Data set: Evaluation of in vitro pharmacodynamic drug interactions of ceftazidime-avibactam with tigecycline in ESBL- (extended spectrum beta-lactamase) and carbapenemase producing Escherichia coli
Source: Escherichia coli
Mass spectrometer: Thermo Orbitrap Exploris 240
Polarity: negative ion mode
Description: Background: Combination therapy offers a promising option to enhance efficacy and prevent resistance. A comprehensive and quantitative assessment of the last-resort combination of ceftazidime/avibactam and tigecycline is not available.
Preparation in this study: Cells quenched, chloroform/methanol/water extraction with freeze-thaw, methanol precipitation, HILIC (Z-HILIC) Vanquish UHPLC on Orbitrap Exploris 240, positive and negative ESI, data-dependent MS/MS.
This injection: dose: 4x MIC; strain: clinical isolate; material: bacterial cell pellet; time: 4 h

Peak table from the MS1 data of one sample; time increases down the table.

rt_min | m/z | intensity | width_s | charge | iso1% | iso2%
5.84 | 61.018 | 1.9e6 | 3 | - | - | -
5.86 | 180.924 | 2.1e5 | 17 | 1 | 4 | 36
5.87 | 136.863 | 1.6e5 | 9 | - | - | -
5.89 | 156.991 | 5.3e5 | 6 | - | - | -
5.89 | 133.992 | 7.5e4 | 24 | - | - | -
5.90 | 61.018 | 1.9e6 | 4 | - | - | -
5.90 | 176.093 | 1.8e6 | 6 | - | - | -
5.96 | 61.018 | 2.0e6 | 4 | - | - | -
5.96 | 234.976 | 1.8e5 | 95 | - | - | -
5.98 | 156.991 | 5.4e5 | 4 | - | - | -
5.99 | 141.017 | 1.7e6 | 6 | - | - | -
5.99 | 89.024 | 1.0e6 | 9 | - | - | -
5.99 | 102.056 | 2.3e5 | 14 | - | - | -
5.99 | 123.902 | 1.8e5 | 100 | - | - | -
5.99 | 227.104 | 1.2e5 | 7 | 1 | 13 | -
6.00 | 203.023 | 2.6e5 | 102 | 1 | 8 | -
6.00 | 133.051 | 1.8e5 | 15 | 1 | 8 | -
6.00 | 98.025 | 7.5e4 | 16 | - | - | -
6.01 | 213.125 | 2.6e5 | 15 | - | - | -
6.01 | 302.162 | 7.4e4 | 8 | - | - | -
6.02 | 61.018 | 2.0e6 | 3 | - | - | -
6.02 | 147.066 | 1.9e5 | 12 | 1 | 7 | -
6.02 | 360.119 | 1.3e5 | 11 | - | - | -
6.03 | 132.868 | 6.6e5 | 19 | - | - | -
6.03 | 292.093 | 7.9e4 | 9 | - | - | -
6.04 | 134.866 | 2.1e5 | 25 | - | - | -
6.04 | 236.106 | 1.0e5 | 19 | - | - | -
6.05 | 61.018 | 2.0e6 | 3 | - | - | -
6.05 | 187.109 | 5.1e5 | 7 | 1 | 9 | -
6.05 | 217.120 | 5.0e5 | 15 | - | - | -
6.06 | 201.026 | 2.0e6 | 103 | 1 | 6 | -
6.06 | 141.017 | 1.8e6 | 4 | - | - | -
6.06 | 217.003 | 1.3e6 | 86 | - | - | -
6.06 | 245.097 | 7.5e4 | 8 | - | - | -
6.07 | 235.974 | 3.3e5 | 111 | - | - | -
6.09 | 202.027 | 2.4e5 | 98 | - | - | -
6.10 | 146.966 | 2.0e6 | 3 | - | - | -
6.10 | 141.017 | 1.8e6 | 8 | - | - | -
6.10 | 148.044 | 4.2e5 | 9 | - | - | -
6.12 | 78.919 | 4.5e5 | 4 | - | - | -
